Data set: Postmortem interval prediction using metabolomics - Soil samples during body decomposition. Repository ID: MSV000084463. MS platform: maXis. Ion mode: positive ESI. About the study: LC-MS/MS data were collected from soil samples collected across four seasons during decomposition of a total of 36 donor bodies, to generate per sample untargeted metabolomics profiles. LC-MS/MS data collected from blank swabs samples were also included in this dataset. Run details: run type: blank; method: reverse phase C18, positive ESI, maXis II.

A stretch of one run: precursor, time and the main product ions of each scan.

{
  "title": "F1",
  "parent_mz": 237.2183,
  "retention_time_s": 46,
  "masses": [111.085,163.079,163.149,177.068,178.100,182.114,183.104,219.135,221.134,237.217],
  "heights": [14,14,18,19,16,17,18,15,14,100]
}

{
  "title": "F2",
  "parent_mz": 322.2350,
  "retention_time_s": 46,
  "masses": [103.039,199.108,260.006,275.246,287.157,290.008,303.269,303.295,308.036,322.237],
  "heights": [71,68,57,95,52,71,51,100,55,92]
}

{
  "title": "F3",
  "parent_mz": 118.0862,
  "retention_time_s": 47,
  "masses": [84.962,97.052,99.973,108.952,118.086],
  "heights": [4,4,3,3,100]
}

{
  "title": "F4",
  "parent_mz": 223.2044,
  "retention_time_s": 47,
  "masses": [96.986,105.035,159.960,165.163,194.992,196.988,200.925,205.137,223.207],
  "heights": [11,15,6,9,10,12,7,8,100]
}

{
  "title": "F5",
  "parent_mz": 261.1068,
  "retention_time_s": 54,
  "masses": [113.051,118.945,160.996,178.977,179.006,185.976,194.931,225.151,236.982,261.105],
  "heights": [6,3,3,5,3,4,5,4,3,100]
}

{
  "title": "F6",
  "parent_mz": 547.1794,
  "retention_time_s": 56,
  "masses": [233.077,234.076,283.010,301.864,336.995,337.100,338.074,338.110,339.002],
  "heights": [21,6,3,2,2,100,5,26,2]
}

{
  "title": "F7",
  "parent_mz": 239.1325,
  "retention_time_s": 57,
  "masses": [95.090,101.050,105.028,117.095,118.092,163.076,164.082,223.202,239.130],
  "heights": [21,15,27,23,19,100,52,17,33]
}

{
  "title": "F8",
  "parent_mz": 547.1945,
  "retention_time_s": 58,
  "masses": [232.991,233.081,337.020,337.105,338.040,338.106],
  "heights": [2,16,5,100,3,22]
}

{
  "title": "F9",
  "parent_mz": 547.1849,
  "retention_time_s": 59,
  "masses": [150.060,233.015,233.042,233.078,337.016,337.105,338.021,338.108],
  "heights": [3,2,2,15,4,100,4,18]
}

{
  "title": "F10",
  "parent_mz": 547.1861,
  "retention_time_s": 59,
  "masses": [233.076,337.034,337.103,338.109,339.112,411.187],
  "heights": [17,8,100,12,5,2]
}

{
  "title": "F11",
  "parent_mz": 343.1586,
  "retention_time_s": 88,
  "masses": [105.022,106.040,163.035,163.076,164.052,181.075,265.261,313.166,313.204,341.264],
  "heights": [15,7,10,100,10,8,9,10,14,9]
}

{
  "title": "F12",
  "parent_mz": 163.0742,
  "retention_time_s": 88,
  "masses": [105.035,163.076],
  "heights": [46,100]
}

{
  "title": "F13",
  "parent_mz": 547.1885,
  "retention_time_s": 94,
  "masses": [233.082,234.085,337.102,338.061,338.108,545.219],
  "heights": [19,5,100,2,17,2]
}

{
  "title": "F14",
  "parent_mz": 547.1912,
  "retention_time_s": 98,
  "masses": [233.072,337.101,338.106,339.106],
  "heights": [10,100,17,3]
}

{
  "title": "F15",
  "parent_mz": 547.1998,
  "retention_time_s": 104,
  "masses": [233.028,233.079,262.112,336.970,337.030,337.105,338.111,339.026,339.290,365.146],
  "heights": [3,25,2,4,6,100,30,2,2,3]
}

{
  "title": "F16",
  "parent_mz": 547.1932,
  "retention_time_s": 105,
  "masses": [178.979,232.998,233.075,234.071,234.097,336.870,337.103,338.023,338.107,339.112],
  "heights": [2,3,16,2,3,4,100,4,18,6]
}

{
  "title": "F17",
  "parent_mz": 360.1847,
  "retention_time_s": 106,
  "masses": [105.036,163.078,164.077,215.010,221.107,279.186,343.156,344.165],
  "heights": [16,100,13,5,3,5,5,3]
}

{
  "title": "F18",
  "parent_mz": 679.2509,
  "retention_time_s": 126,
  "masses": [337.104,338.106,365.038,365.133,366.135,367.129],
  "heights": [48,5,3,100,19,3]
}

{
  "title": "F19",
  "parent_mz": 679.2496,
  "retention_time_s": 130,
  "masses": [164.088,337.103,338.030,338.099,365.134,365.216,366.135,367.115],
  "heights": [2,53,2,10,100,2,26,3]
}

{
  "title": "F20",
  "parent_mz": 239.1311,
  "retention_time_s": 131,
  "masses": [105.040,117.087,118.099,163.079,164.076,175.105,195.177,214.906,221.163,222.094],
  "heights": [24,31,19,100,41,29,19,24,17,26]
}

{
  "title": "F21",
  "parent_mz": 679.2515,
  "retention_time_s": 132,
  "masses": [337.105,338.114,339.106,365.042,365.136,366.085,366.139],
  "heights": [61,11,2,4,100,2,33]
}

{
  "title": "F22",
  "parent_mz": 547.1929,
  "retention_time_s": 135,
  "masses": [233.077,234.080,337.016,337.103,338.070,338.109],
  "heights": [18,4,5,100,11,29]
}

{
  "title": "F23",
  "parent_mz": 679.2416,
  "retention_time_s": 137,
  "masses": [337.106,338.065,338.110,339.097,339.116,365.022,365.137,366.059,366.138,368.120],
  "heights": [68,2,19,3,4,3,100,2,29,3]
}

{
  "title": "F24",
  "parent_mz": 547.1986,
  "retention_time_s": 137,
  "masses": [233.081,336.932,337.021,337.103,338.105,339.089,339.114],
  "heights": [11,2,4,100,26,3,3]
}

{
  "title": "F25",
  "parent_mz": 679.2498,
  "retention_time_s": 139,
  "masses": [163.077,233.079,243.094,337.021,337.100,338.098,339.106,365.133,366.134,367.148],
  "heights": [2,2,2,4,54,14,2,100,31,5]
}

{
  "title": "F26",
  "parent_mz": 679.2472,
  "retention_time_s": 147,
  "masses": [337.102,338.110,365.026,365.136,366.136,367.141],
  "heights": [54,9,3,100,22,4]
}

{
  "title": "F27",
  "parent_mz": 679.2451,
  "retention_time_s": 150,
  "masses": [337.032,337.103,338.101,339.119,365.134,366.137,367.143,368.123],
  "heights": [3,47,12,3,100,19,3,2]
}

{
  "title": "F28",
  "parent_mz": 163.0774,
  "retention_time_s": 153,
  "masses": [105.025,105.044,145.010,163.077],
  "heights": [41,11,8,100]
}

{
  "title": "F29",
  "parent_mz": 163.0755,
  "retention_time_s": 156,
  "masses": [105.034,163.075],
  "heights": [17,100]
}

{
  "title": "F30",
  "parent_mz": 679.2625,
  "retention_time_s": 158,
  "masses": [337.049,337.105,338.109,365.009,365.136,366.135,367.152],
  "heights": [3,62,12,2,100,23,3]
}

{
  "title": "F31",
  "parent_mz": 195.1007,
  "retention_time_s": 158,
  "masses": [97.997,121.056,135.082,152.989,155.952,159.079,190.044,195.099],
  "heights": [31,30,24,17,19,30,26,100]
}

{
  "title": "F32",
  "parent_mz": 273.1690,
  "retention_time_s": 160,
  "masses": [105.011,181.032,183.912,255.157,257.255,262.067,270.112,271.141,273.166],
  "heights": [4,3,2,4,3,2,2,3,100]
}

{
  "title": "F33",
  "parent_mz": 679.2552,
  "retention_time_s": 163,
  "masses": [337.103,338.104,339.121,365.138,366.138],
  "heights": [54,17,2,100,21]
}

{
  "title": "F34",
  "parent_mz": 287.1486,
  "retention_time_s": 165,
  "masses": [184.808,203.055,215.130,216.911,220.947,221.164,237.104,251.052,271.157,287.148],
  "heights": [14,21,25,15,18,26,20,13,18,100]
}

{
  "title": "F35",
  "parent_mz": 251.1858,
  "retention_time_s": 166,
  "masses": [106.032,117.091,118.099,175.131,191.045,193.145,209.078,235.126,251.184],
  "heights": [23,27,15,14,23,20,18,22,100]
}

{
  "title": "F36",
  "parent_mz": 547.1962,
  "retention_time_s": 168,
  "masses": [233.082,234.085,337.106,338.110],
  "heights": [15,7,100,17]
}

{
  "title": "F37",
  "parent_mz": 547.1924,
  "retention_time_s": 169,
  "masses": [233.073,234.083,336.996,337.105,338.109],
  "heights": [10,3,2,100,20]
}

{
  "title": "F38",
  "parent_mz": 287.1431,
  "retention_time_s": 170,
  "masses": [152.998,162.015,226.219,234.119,235.088,245.141,265.079,285.064,285.242,287.144],
  "heights": [8,10,8,8,11,11,10,8,10,100]
}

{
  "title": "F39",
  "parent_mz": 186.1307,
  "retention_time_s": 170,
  "masses": [84.951,140.108,144.000,163.123,170.053,170.134,179.006,181.977],
  "heights": [76,61,100,99,72,73,96,35]
}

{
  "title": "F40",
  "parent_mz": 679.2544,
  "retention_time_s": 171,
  "masses": [336.992,337.106,338.104,339.108,365.136,366.140],
  "heights": [2,45,9,5,100,23]
}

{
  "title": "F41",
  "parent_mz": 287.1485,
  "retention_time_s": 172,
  "masses": [90.977,145.966,155.985,199.782,215.065,215.131,265.026,268.189,271.144,287.147],
  "heights": [9,8,9,10,8,13,9,12,8,100]
}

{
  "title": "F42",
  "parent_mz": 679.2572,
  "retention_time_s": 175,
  "masses": [334.178,337.103,338.107,339.119,365.135,366.048,366.139,367.136],
  "heights": [2,59,14,2,100,2,21,5]
}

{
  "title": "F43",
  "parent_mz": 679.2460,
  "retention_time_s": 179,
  "masses": [337.102,338.105,365.137,366.141,367.145],
  "heights": [51,9,100,19,5]
}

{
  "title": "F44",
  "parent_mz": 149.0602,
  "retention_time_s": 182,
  "masses": [105.034,149.060],
  "heights": [18,100]
}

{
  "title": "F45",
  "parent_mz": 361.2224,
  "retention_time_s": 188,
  "masses": [105.031,163.073,164.050,164.079,237.101,276.995,317.027,343.165,356.263,361.220],
  "heights": [6,72,11,20,7,5,5,8,5,100]
}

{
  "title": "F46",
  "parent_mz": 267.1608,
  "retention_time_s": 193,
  "masses": [139.092,175.067,216.015,225.009,229.052,243.069,243.098,251.142,251.164],
  "heights": [100,88,57,75,59,63,78,59,81]
}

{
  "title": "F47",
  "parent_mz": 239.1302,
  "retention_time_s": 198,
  "masses": [105.004,105.033,113.964,125.048,149.059,163.073,164.085,169.099,223.131,239.129],
  "heights": [10,21,4,18,15,100,15,15,5,19]
}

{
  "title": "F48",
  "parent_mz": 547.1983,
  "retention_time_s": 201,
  "masses": [233.082,234.080,337.011,337.106,338.075,338.109,339.119],
  "heights": [11,3,4,100,5,16,3]
}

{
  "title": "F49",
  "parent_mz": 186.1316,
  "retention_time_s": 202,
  "masses": [99.065,107.089,146.091,163.095,163.117,164.117,165.096,167.109,169.091,186.129],
  "heights": [9,15,10,21,67,22,9,8,12,100]
}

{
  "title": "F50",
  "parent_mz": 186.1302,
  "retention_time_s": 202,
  "masses": [127.094,135.074,163.068,163.091,163.117,164.093,164.123,167.108,181.132,186.132],
  "heights": [9,7,8,11,39,8,11,10,13,100]
}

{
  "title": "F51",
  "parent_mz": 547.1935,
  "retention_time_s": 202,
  "masses": [233.082,337.017,337.105,338.111],
  "heights": [13,4,100,22]
}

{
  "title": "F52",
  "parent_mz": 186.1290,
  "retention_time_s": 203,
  "masses": [123.082,145.107,159.966,163.113,164.108,169.087,171.056,181.124,182.114,186.127],
  "heights": [12,12,12,88,12,13,12,45,16,100]
}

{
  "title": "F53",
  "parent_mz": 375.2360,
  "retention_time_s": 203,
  "masses": [149.061,171.041,193.052,258.816,262.118,353.212,375.233],
  "heights": [4,4,3,1,1,2,100]
}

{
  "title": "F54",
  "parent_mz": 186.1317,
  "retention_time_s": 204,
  "masses": [79.022,135.081,138.992,163.022,163.106,164.115,165.099,167.102,181.126,186.131],
  "heights": [16,16,14,21,54,13,15,13,58,100]
}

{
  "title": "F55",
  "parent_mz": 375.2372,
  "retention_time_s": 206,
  "masses": [160.846,209.138,301.012,315.211,341.315,373.049,373.222,375.236],
  "heights": [2,5,6,4,4,8,3,100]
}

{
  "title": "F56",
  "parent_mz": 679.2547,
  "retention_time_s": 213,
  "masses": [337.103,338.109,339.112,365.044,365.139,366.086,366.145,367.150],
  "heights": [49,12,3,3,100,3,24,3]
}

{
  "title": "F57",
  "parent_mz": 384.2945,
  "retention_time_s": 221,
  "masses": [115.078,117.092,175.123,176.127,193.145,233.182,251.183,367.201,367.264,368.278],
  "heights": [30,20,29,15,13,22,30,13,100,22]
}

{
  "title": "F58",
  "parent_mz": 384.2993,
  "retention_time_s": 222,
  "masses": [103.059,117.081,117.096,131.068,175.134,233.163,337.205,363.247,367.271,368.262],
  "heights": [18,19,11,11,13,14,12,13,100,34]
}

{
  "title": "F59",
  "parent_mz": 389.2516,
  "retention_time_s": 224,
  "masses": [101.048,125.134,152.113,194.163,216.016,233.079,279.143,387.102,387.238,389.250],
  "heights": [2,1,1,1,1,2,1,3,23,100]
}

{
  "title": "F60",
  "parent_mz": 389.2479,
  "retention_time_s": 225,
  "masses": [149.012,231.110,237.088,269.111,275.039,279.165,282.216,387.142,387.236,389.250],
  "heights": [2,1,2,1,2,1,1,2,62,100]
}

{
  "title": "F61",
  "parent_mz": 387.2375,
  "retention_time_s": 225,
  "masses": [169.044,215.011,229.098,247.956,255.227,327.011,344.021,351.200,385.103,387.235],
  "heights": [2,3,5,4,4,3,3,4,3,100]
}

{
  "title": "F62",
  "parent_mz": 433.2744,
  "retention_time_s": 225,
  "masses": [173.133,234.067,255.046,281.112,329.199,352.183,365.122,431.234,431.280,433.275],
  "heights": [3,4,3,3,3,3,3,3,4,100]
}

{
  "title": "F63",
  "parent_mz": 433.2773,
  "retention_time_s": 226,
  "masses": [224.043,226.903,233.050,233.075,234.070,283.259,331.187,341.216,365.126,433.272],
  "heights": [3,2,2,4,3,3,2,2,2,100]
}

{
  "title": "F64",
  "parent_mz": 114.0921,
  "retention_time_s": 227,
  "masses": [114.021,114.091],
  "heights": [13,100]
}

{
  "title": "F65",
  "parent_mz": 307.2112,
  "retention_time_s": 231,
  "masses": [115.076,137.013,170.995,229.073,239.117,240.101,241.111,249.070,289.116,291.198],
  "heights": [59,50,65,48,100,50,57,53,70,51]
}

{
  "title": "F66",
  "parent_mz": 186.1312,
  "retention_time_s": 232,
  "masses": [99.062,111.049,127.092,135.855,145.103,163.115,164.118,181.086,181.128,186.132],
  "heights": [3,2,5,2,9,52,10,2,17,100]
}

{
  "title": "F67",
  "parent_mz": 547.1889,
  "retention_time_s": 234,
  "masses": [233.081,234.084,337.000,337.104,338.107],
  "heights": [11,5,2,100,17]
}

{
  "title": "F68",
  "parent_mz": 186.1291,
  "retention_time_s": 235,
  "masses": [127.095,145.107,151.024,163.081,163.114,164.095,164.116,181.125,182.128,186.130],
  "heights": [14,20,6,9,68,7,15,20,7,100]
}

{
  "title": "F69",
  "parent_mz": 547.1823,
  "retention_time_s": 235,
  "masses": [233.078,337.006,337.102,338.106,339.107],
  "heights": [13,3,100,17,5]
}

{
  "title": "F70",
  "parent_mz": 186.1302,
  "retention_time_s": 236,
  "masses": [105.036,114.022,127.091,145.096,163.114,164.102,164.125,181.120,182.130,186.132],
  "heights": [4,5,7,15,61,6,11,17,6,100]
}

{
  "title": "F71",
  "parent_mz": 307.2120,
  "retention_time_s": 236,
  "masses": [157.019,163.114,171.017,197.005,211.035,214.995,239.112,241.079,284.883,305.248],
  "heights": [62,39,100,51,41,46,43,48,43,43]
}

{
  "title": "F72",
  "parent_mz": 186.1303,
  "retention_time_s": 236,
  "masses": [93.037,117.080,121.068,127.095,145.104,163.115,164.114,169.018,181.123,186.128],
  "heights": [5,5,4,15,19,100,8,5,15,80]
}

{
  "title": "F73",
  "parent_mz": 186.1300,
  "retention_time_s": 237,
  "masses": [99.064,107.044,117.075,127.088,145.081,145.106,163.116,181.125,182.129,186.128],
  "heights": [7,7,7,5,4,12,83,34,13,100]
}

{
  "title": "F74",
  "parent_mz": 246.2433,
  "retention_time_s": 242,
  "masses": [188.979,228.219,228.241,231.154,238.219],
  "heights": [35,100,54,38,50]
}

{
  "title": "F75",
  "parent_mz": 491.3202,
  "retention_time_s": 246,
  "masses": [320.991,326.137,327.190,337.090,338.090,338.118,448.996,449.178,489.090,491.319],
  "heights": [4,3,4,4,3,3,3,3,3,100]
}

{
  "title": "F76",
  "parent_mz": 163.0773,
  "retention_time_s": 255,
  "masses": [104.994,105.005,105.026,105.040,123.957,145.102,163.076],
  "heights": [6,4,8,20,5,4,100]
}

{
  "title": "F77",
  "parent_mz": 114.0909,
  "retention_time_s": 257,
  "masses": [113.965,114.089],
  "heights": [42,100]
}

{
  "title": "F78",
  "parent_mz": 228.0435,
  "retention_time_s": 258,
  "masses": [90.931,99.048,127.113,149.066,211.093,211.133,212.103,222.060,223.052,225.079],
  "heights": [57,57,99,100,76,84,51,73,67,64]
}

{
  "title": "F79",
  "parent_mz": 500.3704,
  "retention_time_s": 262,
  "masses": [175.129,233.079,233.174,291.215,337.086,481.071,483.348,484.325,484.366,500.373],
  "heights": [43,15,36,37,16,14,70,13,31,100]
}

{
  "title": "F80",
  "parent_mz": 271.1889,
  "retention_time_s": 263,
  "masses": [95.092,109.098,178.990,229.143,231.071,244.280,250.123,269.251,271.188],
  "heights": [9,4,6,6,3,3,3,5,100]
}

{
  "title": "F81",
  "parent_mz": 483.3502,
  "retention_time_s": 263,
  "masses": [115.064,117.090,118.093,175.108,175.134,176.138,233.179,251.182,291.213,483.346],
  "heights": [8,100,12,14,77,15,39,14,12,58]
}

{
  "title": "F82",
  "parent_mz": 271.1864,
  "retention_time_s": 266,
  "masses": [195.138,211.235,229.212,271.188],
  "heights": [5,2,4,100]
}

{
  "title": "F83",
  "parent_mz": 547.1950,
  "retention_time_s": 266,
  "masses": [233.077,234.087,337.002,337.021,337.104,338.028,338.101],
  "heights": [14,2,2,2,100,3,12]
}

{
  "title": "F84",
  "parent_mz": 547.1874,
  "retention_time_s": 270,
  "masses": [206.104,233.079,234.051,234.081,337.106,338.046,338.075,338.108,339.101,490.979],
  "heights": [2,19,3,4,100,2,7,21,2,2]
}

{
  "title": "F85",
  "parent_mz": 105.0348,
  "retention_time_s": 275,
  "masses": [105.004,105.038,105.071],
  "heights": [37,100,16]
}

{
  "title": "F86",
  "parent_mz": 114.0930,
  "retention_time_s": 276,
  "masses": [99.501,114.091],
  "heights": [16,100]
}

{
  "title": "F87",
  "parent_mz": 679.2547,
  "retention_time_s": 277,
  "masses": [337.025,337.105,338.112,365.049,365.137,366.138,367.146],
  "heights": [3,54,6,5,100,23,3]
}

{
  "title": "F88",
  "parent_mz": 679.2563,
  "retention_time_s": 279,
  "masses": [337.041,337.104,338.042,338.111,339.124,365.062,365.135,366.141,367.148],
  "heights": [3,53,3,10,3,6,100,27,5]
}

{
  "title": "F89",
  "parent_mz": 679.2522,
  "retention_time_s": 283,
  "masses": [337.043,337.105,338.111,339.112,365.051,365.135,366.136,367.141],
  "heights": [5,56,9,4,4,100,20,2]
}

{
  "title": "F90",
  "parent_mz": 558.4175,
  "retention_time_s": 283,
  "masses": [117.095,175.130,193.106,337.107,367.272,374.226,541.387,541.425,542.422,558.421],
  "heights": [38,42,19,31,22,17,45,18,15,100]
}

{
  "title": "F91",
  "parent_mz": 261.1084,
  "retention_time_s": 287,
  "masses": [202.127,233.196,237.125,243.153,244.134,261.112],
  "heights": [5,6,2,2,4,100]
}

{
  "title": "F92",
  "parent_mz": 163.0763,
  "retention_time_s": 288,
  "masses": [105.039,145.023,147.038,163.073],
  "heights": [24,7,5,100]
}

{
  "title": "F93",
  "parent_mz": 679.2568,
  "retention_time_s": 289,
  "masses": [337.104,338.100,339.087,365.037,365.133,366.139,367.141],
  "heights": [49,7,3,2,100,22,3]
}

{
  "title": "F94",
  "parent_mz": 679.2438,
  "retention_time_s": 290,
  "masses": [337.104,338.055,338.073,338.110,339.111,365.134,366.142,367.143],
  "heights": [49,2,3,9,3,100,24,4]
}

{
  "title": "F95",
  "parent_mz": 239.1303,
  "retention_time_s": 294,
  "masses": [105.033,109.104,123.039,123.121,163.040,163.077,164.068,164.085,181.118,233.073],
  "heights": [19,12,13,16,12,100,27,23,11,10]
}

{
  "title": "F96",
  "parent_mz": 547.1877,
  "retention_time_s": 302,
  "masses": [233.052,233.078,234.074,267.147,337.103,338.108,339.050,339.099],
  "heights": [7,12,3,2,100,21,2,2]
}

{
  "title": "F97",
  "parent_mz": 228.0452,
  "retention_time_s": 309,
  "masses": [95.088,127.082,149.040,149.063,209.151,211.073,211.096,211.161,212.075,228.044],
  "heights": [24,16,23,16,10,12,48,10,15,100]
}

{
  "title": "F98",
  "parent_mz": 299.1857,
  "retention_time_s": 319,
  "masses": [103.074,195.163,233.056,243.067,257.183,257.254,258.257,275.247,281.235,299.183],
  "heights": [9,6,6,6,9,8,10,11,6,100]
}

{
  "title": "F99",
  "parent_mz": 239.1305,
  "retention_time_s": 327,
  "masses": [109.103,113.130,117.078,163.041,163.079,164.081,183.177,204.071,210.197,212.983],
  "heights": [21,19,33,18,100,25,27,20,28,27]
}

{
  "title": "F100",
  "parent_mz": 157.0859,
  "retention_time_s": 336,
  "masses": [156.010,157.042,157.087],
  "heights": [17,41,100]
}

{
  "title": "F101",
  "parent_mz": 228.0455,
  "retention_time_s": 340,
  "masses": [109.089,149.043,149.067,149.130,150.064,180.946,187.074,209.099],
  "heights": [55,74,100,74,50,42,39,51]
}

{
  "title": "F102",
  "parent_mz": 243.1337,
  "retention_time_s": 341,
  "masses": [129.124,165.159,183.178,223.148,227.170,243.132],
  "heights": [9,6,9,4,9,100]
}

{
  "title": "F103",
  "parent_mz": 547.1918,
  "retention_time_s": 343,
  "masses": [232.993,233.081,243.178,325.184,337.105,338.105,339.120,340.113,365.127,425.372],
  "heights": [3,10,3,3,100,17,4,3,4,3]
}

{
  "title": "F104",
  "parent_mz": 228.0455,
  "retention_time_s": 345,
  "masses": [105.017,149.058,151.109,181.017,186.017,209.155,211.094,228.045],
  "heights": [2,8,7,6,5,4,9,100]
}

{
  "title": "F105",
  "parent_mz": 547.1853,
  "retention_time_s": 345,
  "masses": [232.732,233.022,233.080,234.078,337.012,337.106,338.051,338.108,339.126,545.343],
  "heights": [3,3,15,3,4,100,4,18,3,3]
}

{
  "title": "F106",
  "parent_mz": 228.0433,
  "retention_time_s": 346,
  "masses": [121.094,128.106,149.051,196.932,209.121,209.141,211.076,211.105,228.044],
  "heights": [15,17,23,10,20,13,12,17,100]
}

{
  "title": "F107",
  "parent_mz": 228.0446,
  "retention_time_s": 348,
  "masses": [127.116,149.060,155.988,168.175,169.113,183.133,209.061,209.121,211.097],
  "heights": [100,99,66,79,69,37,58,48,64]
}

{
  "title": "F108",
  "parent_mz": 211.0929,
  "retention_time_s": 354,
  "masses": [105.036,106.040,149.028,149.057,149.149,152.103],
  "heights": [61,11,9,100,4,14]
}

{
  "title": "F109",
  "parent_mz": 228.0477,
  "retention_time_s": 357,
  "masses": [101.099,148.852,149.063,150.055,153.141,209.154,210.161,211.093,212.098,228.047],
  "heights": [16,12,13,11,10,9,8,12,5,100]
}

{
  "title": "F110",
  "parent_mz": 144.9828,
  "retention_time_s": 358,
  "masses": [121.944,121.969,130.818,144.985],
  "heights": [15,100,3,88]
}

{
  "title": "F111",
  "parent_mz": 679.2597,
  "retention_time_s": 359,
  "masses": [337.106,338.108,365.137,366.104,366.144,367.138],
  "heights": [46,9,100,4,20,3]
}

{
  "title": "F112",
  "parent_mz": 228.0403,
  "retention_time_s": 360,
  "masses": [127.082,139.096,149.060,164.095,178.977,191.161,210.155,211.098,212.143],
  "heights": [60,73,84,71,21,68,44,100,43]
}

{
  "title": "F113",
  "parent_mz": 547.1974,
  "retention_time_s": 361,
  "masses": [146.961,168.185,217.059,233.078,234.079,262.114,337.104,338.110,339.095],
  "heights": [3,3,3,12,2,3,100,28,3]
}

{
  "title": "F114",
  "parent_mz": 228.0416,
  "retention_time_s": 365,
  "masses": [109.098,127.110,149.052,201.947,209.153,211.061],
  "heights": [33,44,100,35,48,77]
}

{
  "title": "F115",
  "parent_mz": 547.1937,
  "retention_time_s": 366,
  "masses": [233.041,233.072,234.089,302.141,336.192,337.107,338.048,338.100,339.088,340.102],
  "heights": [3,13,3,3,2,100,3,13,3,3]
}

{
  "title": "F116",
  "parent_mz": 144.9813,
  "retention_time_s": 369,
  "masses": [121.968,121.997,126.104,131.950,144.981],
  "heights": [100,5,15,12,96]
}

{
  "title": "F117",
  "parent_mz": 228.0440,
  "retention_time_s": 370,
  "masses": [95.052,106.037,149.063,209.145,210.108,211.082,228.041],
  "heights": [7,10,10,13,5,11,100]
}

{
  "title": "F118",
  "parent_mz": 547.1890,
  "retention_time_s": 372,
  "masses": [233.078,234.082,234.990,283.226,336.969,337.039,337.106,338.114,339.128,377.009],
  "heights": [19,7,2,3,4,9,100,12,2,3]
}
